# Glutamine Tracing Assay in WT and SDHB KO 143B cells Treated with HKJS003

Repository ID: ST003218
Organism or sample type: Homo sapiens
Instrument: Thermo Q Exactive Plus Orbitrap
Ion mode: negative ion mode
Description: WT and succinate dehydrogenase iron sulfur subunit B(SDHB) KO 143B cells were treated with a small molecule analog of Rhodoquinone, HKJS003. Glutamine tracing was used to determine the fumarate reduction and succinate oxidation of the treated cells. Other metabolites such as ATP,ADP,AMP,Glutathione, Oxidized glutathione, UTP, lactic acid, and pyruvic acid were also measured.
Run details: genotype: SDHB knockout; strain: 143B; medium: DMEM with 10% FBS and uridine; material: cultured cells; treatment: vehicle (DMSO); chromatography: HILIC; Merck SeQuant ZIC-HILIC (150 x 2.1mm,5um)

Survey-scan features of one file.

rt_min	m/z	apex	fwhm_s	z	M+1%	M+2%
0.08	89.023	4.4e5	6	-	-	-
0.08	85.998	2.7e5	4	-	-	-
0.11	75.007	4.6e5	7	-	-	-
0.11	105.988	3.9e5	6	-	-	-
0.13	76.969	3.8e5	66	-	-	-
0.21	129.091	4.4e5	12	-	-	-
0.21	136.051	2.7e5	12	-	-	-
0.21	76.003	1.4e5	9	-	-	-
0.21	94.003	9.5e4	18	-	-	-
0.21	76.987	6.2e4	18	-	-	-
0.23	105.045	3.7e5	25	-	-	-
0.23	212.094	7.2e4	18	-	-	-
0.23	174.078	5.9e4	16	-	-	-
0.30	75.007	4.6e5	16	-	-	-
0.30	136.051	2.0e5	9	-	-	-
0.30	107.037	5.7e4	13	-	-	-
0.33	91.029	4.5e5	6	1	8	-
0.35	325.166	5.3e4	42	-	-	-
0.38	120.019	5.6e4	20	-	-	-
0.52	115.075	3.9e5	7	-	-	-
0.52	239.105	5.7e4	6	-	-	-
0.62	89.023	4.3e5	16	-	-	-
0.62	146.965	3.9e5	13	-	-	-
0.67	121.028	2.9e5	7	-	-	-
0.69	136.051	2.0e5	7	-	-	-
0.72	82.029	4.5e5	26	-	-	-
0.72	115.075	4.3e5	34	-	-	-
0.72	84.008	2.9e5	268	-	-	-
0.74	105.045	3.2e5	16	-	-	-
0.74	94.003	1.0e5	6	-	-	-
0.74	76.987	7.0e4	9	-	-	-
0.74	158.046	6.0e4	6	-	-	-
0.74	146.054	5.3e4	6	-	-	-
0.77	76.003	1.3e5	7	-	-	-
0.86	136.051	2.6e5	9	-	-	-
0.86	107.037	7.9e4	6	-	-	-
0.86	117.018	6.6e4	45	-	-	-
0.86	176.082	5.5e4	20	-	-	-
0.96	325.168	5.4e4	63	-	-	-
0.99	119.024	1.2e5	23	-	-	-
0.99	156.056	7.4e4	22	-	-	-
0.99	89.013	7.1e4	20	-	-	-
0.99	162.030	5.5e4	31	-	-	-
1.06	244.897	6.5e4	4	-	-	-
1.08	121.028	2.9e5	28	-	-	-
1.11	71.013	6.0e4	98	-	-	-
1.13	75.007	4.6e5	20	-	-	-
1.13	136.051	3.9e5	13	-	-	-
1.13	93.008	2.0e5	23	-	-	-
1.13	149.046	2.0e5	23	-	-	-
1.13	202.073	1.7e5	23	-	-	-
1.13	213.089	1.6e5	22	-	-	-
1.13	94.003	1.6e5	6	-	-	-
1.13	187.062	1.6e5	22	-	-	-
1.13	76.003	1.5e5	7	-	-	-
1.13	108.056	1.5e5	23	-	-	-
1.13	158.046	1.5e5	10	-	-	-
1.13	164.046	1.5e5	22	-	-	-
1.13	161.046	1.4e5	15	-	-	-
1.13	116.024	1.4e5	16	-	-	-
1.13	216.089	1.2e5	22	-	-	-
1.13	138.030	1.2e5	10	-	-	-
1.13	214.073	1.1e5	15	-	-	-
1.13	135.067	1.1e5	23	-	-	-
1.13	161.082	1.1e5	23	-	-	-
1.13	135.030	1.1e5	7	-	-	-
1.13	200.094	1.1e5	18	-	-	-
1.13	159.030	1.1e5	9	-	-	-
1.13	120.019	1.1e5	7	-	-	-
1.13	225.089	1.0e5	10	-	-	-
1.13	162.078	9.3e4	20	-	-	-
1.13	174.067	9.3e4	19	-	-	-
1.13	228.089	9.2e4	4	-	-	-
1.13	212.094	9.1e4	16	-	-	-
1.13	191.057	9.1e4	23	-	-	-
1.13	201.078	8.7e4	22	-	-	-
1.13	110.043	8.6e4	32	-	-	-
1.13	183.067	8.4e4	19	-	-	-
1.13	104.024	8.3e4	6	-	-	-
1.13	203.093	8.1e4	23	-	-	-
1.13	191.093	8.1e4	22	-	-	-
1.13	188.057	8.0e4	15	-	-	-
1.13	179.057	7.9e4	13	-	-	-
1.13	200.057	7.9e4	16	-	-	-
1.13	174.078	7.7e4	15	-	-	-
1.13	76.987	7.7e4	6	-	-	-
1.13	151.050	7.7e4	31	-	-	-
1.13	178.061	7.6e4	22	-	-	-
1.13	243.100	7.5e4	6	-	-	-
1.13	160.062	7.4e4	16	-	-	-
1.13	196.062	7.2e4	22	-	-	-
1.13	204.088	7.2e4	23	-	-	-
1.13	211.073	7.1e4	16	-	-	-
1.13	199.073	6.9e4	6	-	-	-
1.13	255.101	6.9e4	3	-	-	-
1.13	135.019	6.6e4	16	-	-	-
1.13	239.105	6.4e4	18	-	-	-
1.13	115.014	6.4e4	7	-	-	-
1.13	199.062	6.3e4	16	-	-	-
1.13	237.089	6.1e4	8	-	-	-
1.13	176.046	6.0e4	13	-	-	-
1.13	151.062	5.9e4	20	-	-	-
1.13	229.084	5.7e4	3	-	-	-
1.13	226.073	5.5e4	3	-	-	-
1.13	241.084	5.4e4	10	-	-	-
1.13	188.093	5.4e4	22	-	-	-
1.13	158.035	5.4e4	20	-	-	-
1.16	129.091	4.2e5	16	-	-	-
1.28	76.969	3.5e5	25	-	-	-
1.30	136.051	2.4e5	18	-	-	-
1.30	214.073	5.7e4	10	-	-	-
1.35	105.988	4.8e5	4	-	-	-
1.40	129.091	4.3e5	15	-	-	-
1.40	89.023	3.9e5	18	-	-	-
1.45	105.988	4.7e5	7	-	-	-
1.45	115.075	4.1e5	6	-	-	-
1.45	121.028	3.0e5	15	-	-	-
1.47	228.932	6.1e4	38	-	-	-
1.50	143.915	1.0e5	12	-	-	-
1.52	103.998	5.3e4	85	-	-	-
1.53	243.899	9.2e4	73	-	-	-
1.57	82.029	3.9e5	9	-	-	-
1.57	136.051	2.6e5	9	-	-	-
1.57	214.073	8.9e4	10	-	-	-
1.60	89.023	3.5e5	7	-	-	-
1.69	129.091	4.8e5	4	-	-	-
1.69	105.988	4.7e5	22	-	-	-
1.72	158.046	8.3e4	28	-	-	-
1.72	146.054	7.9e4	10	-	-	-
1.72	162.078	6.6e4	22	-	-	-
1.72	140.046	6.3e4	16	-	-	-
1.72	174.078	6.2e4	23	-	-	-
1.72	176.082	5.7e4	19	-	-	-
1.74	161.046	1.0e5	20	-	-	-
1.74	216.089	9.7e4	29	-	-	-
1.74	135.030	7.9e4	13	-	-	-
1.74	138.030	7.2e4	20	-	-	-
1.74	214.073	6.8e4	12	-	-	-
1.74	158.071	6.7e4	13	-	-	-
1.74	156.056	6.5e4	13	-	-	-
1.74	209.949	6.4e4	59	-	-	-
1.74	169.051	6.1e4	12	-	-	-
1.74	191.093	6.0e4	25	-	-	-
1.74	151.061	5.7e4	12	-	-	-
1.74	162.030	5.3e4	25	-	-	-
1.77	136.051	3.3e5	6	-	-	-
1.77	100.984	1.7e5	17	-	-	-
1.77	183.067	9.1e4	13	-	-	-
1.77	120.019	7.8e4	23	-	-	-
1.77	84.027	7.7e4	15	-	-	-
1.77	110.043	7.4e4	29	-	-	-
1.77	134.048	6.7e4	10	-	-	-
1.77	160.062	5.8e4	20	-	-	-
1.77	158.035	5.4e4	13	-	-	-
1.77	104.024	5.4e4	12	-	-	-
1.79	76.003	9.0e4	9	-	-	-
1.79	117.020	5.6e4	10	-	-	-
1.84	160.051	1.3e5	26	-	-	-
1.84	213.089	1.3e5	13	-	-	-
1.84	225.089	1.3e5	10	-	-	-
1.84	116.024	1.3e5	26	-	-	-
1.84	184.062	1.2e5	12	-	-	-
1.84	190.073	1.1e5	20	-	-	-
1.84	165.077	1.1e5	31	-	-	-
1.84	164.046	1.1e5	26	-	-	-
1.84	133.059	1.1e5	26	-	-	-
1.84	152.046	1.0e5	26	-	-	-
1.84	119.060	9.9e4	26	-	-	-
1.84	89.013	9.4e4	22	-	-	-
1.84	203.093	7.6e4	19	-	-	-
1.84	204.089	7.6e4	12	-	-	-
1.84	188.057	7.2e4	12	-	-	-
1.84	196.062	7.1e4	12	-	-	-
1.84	166.061	6.9e4	31	-	-	-
1.84	174.067	6.6e4	10	-	-	-
1.84	159.030	5.9e4	12	-	-	-
1.84	178.061	5.6e4	10	-	-	-
1.84	172.070	5.4e4	9	-	-	-
1.84	179.057	5.3e4	13	-	-	-
1.86	817.503	9.9e4	6	-	-	-
1.86	759.520	6.4e4	6	-	-	-
1.87	325.167	1.4e5	13	2	43	-
1.87	339.183	8.1e4	6	-	-	-
1.89	332.174	3.5e5	10	2	46	-
1.89	793.504	2.8e5	9	1	54	-
1.89	865.504	2.7e5	9	1	54	-
1.89	771.520	2.4e5	10	1	64	-
1.89	719.488	2.4e5	7	1	60	-
1.89	795.518	1.4e5	9	1	56	-
1.89	791.489	1.4e5	6	-	-	-
1.89	797.536	1.0e5	9	1	64	-
1.89	318.159	6.0e4	10	-	-	-
1.89	661.440	5.7e4	7	1	46	-
1.91	707.525	2.5e5	10	1	41	-
1.91	721.503	1.9e5	9	-	-	-
1.91	810.533	1.3e5	7	-	-	-
1.91	911.566	1.2e5	6	-	-	-
1.91	439.274	8.5e4	10	-	-	-
1.91	259.112	6.3e4	6	-	-	-
1.92	337.206	3.9e5	7	-	-	-
